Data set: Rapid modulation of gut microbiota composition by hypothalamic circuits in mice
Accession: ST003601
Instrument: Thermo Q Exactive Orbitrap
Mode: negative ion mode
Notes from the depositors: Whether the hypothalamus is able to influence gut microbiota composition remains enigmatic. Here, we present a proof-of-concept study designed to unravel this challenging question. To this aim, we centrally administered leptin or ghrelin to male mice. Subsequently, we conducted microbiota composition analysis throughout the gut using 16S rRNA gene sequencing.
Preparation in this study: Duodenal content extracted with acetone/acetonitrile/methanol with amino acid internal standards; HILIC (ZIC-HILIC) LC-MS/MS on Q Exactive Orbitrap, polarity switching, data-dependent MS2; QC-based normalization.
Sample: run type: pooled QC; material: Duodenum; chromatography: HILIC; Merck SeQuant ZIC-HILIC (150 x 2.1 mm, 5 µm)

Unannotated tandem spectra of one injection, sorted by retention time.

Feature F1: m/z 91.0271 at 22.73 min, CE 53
Peak: 51.276 / 89
Peak: 54.221 / 87
Peak: 60.220 / 97
Peak: 71.733 / 100
Peak: 73.769 / 98

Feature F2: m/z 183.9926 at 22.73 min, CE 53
Peak: 57.976 / 18
Peak: 68.996 / 100
Peak: 69.999 / 38
Peak: 113.991 / 17
Peak: 160.949 / 10

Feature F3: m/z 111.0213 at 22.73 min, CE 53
Peak: 59.869 / 55
Peak: 111.021 / 100

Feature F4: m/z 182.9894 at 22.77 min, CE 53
Peak: 68.996 / 100
Peak: 112.987 / 24

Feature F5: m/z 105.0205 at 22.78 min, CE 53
Peak: 52.122 / 17
Peak: 54.567 / 15
Peak: 59.014 / 100
Peak: 59.162 / 18
Peak: 62.135 / 14
Peak: 64.654 / 15
Peak: 66.757 / 16
Peak: 71.163 / 17
Peak: 91.991 / 20

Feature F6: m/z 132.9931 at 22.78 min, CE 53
Peak: 68.996 / 100
Peak: 91.989 / 36
Peak: 91.994 / 26

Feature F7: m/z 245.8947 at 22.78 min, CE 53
Peak: 61.988 / 100
Peak: 65.057 / 2
Peak: 91.992 / 3
Peak: 101.066 / 3

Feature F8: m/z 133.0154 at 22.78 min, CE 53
Peak: 68.996 / 100
Peak: 91.989 / 38
Peak: 112.987 / 59

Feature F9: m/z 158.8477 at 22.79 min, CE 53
Peak: 57.276 / 55
Peak: 62.573 / 53
Peak: 62.782 / 51
Peak: 67.626 / 54
Peak: 91.990 / 100
Peak: 158.848 / 91

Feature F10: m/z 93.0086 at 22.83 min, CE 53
Peak: 50.065 / 87
Peak: 50.672 / 70
Peak: 53.540 / 77
Peak: 66.738 / 75
Peak: 70.904 / 85
Peak: 73.994 / 100

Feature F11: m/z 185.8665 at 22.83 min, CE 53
Peak: 57.975 / 12
Peak: 61.986 / 13
Peak: 61.988 / 100
Peak: 68.032 / 11
Peak: 70.890 / 11
Peak: 109.846 / 12
Peak: 139.874 / 52
Peak: 157.884 / 30

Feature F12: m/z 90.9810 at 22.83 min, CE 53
Peak: 51.919 / 88
Peak: 52.166 / 91
Peak: 56.814 / 100
Peak: 64.205 / 99

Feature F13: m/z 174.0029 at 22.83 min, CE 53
Peak: 54.640 / 6
Peak: 57.213 / 6
Peak: 59.267 / 6
Peak: 61.988 / 100
Peak: 87.594 / 7
Peak: 91.992 / 11

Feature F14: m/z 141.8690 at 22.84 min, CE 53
Peak: 61.074 / 53
Peak: 66.310 / 42
Peak: 91.992 / 100
Peak: 113.186 / 46
Peak: 132.092 / 56

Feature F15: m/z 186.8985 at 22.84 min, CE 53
Peak: 61.988 / 100
Peak: 67.074 / 7
Peak: 91.992 / 11
Peak: 122.896 / 37

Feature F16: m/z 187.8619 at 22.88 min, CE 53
Peak: 61.988 / 100
Peak: 141.869 / 62
Peak: 159.880 / 44
Peak: 187.862 / 7

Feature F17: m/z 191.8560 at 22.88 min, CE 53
Peak: 61.988 / 100
Peak: 91.991 / 12
Peak: 111.110 / 6
Peak: 145.864 / 42
Peak: 163.874 / 31

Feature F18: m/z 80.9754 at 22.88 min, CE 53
Peak: 51.474 / 83
Peak: 54.793 / 79
Peak: 59.396 / 89
Peak: 66.373 / 100

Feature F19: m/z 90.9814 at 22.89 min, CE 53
Peak: 53.048 / 87
Peak: 57.116 / 80
Peak: 72.725 / 100

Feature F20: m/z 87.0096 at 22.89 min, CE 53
Peak: 54.161 / 86
Peak: 58.430 / 100

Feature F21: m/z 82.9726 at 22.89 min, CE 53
Peak: 54.443 / 85
Peak: 54.865 / 100
Peak: 79.555 / 89

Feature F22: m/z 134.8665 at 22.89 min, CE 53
Peak: 65.015 / 47
Peak: 66.010 / 21
Peak: 89.025 / 34
Peak: 91.993 / 13
Peak: 92.026 / 100
Peak: 116.929 / 12
Peak: 134.867 / 77

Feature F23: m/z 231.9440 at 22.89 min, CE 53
Peak: 61.988 / 100
Peak: 91.992 / 15
Peak: 99.927 / 12
Peak: 164.037 / 8

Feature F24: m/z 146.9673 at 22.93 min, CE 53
Peak: 61.988 / 100

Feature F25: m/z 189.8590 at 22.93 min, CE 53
Peak: 61.988 / 100
Peak: 143.866 / 63
Peak: 161.877 / 43
Peak: 189.859 / 7

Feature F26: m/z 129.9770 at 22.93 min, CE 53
Peak: 52.960 / 2
Peak: 55.051 / 2
Peak: 57.040 / 2
Peak: 61.988 / 100
Peak: 68.031 / 3
Peak: 91.993 / 3

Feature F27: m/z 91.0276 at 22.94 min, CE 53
Peak: 57.158 / 91
Peak: 60.703 / 100

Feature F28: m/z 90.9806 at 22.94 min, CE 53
Peak: 50.292 / 82
Peak: 59.640 / 100
Peak: 60.075 / 76
Peak: 87.627 / 89

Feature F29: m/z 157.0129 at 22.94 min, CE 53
Peak: 56.941 / 23
Peak: 89.025 / 100
Peak: 130.195 / 29
Peak: 136.763 / 34
Peak: 142.515 / 31

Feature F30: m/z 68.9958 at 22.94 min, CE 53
Peak: 69.010 / 100
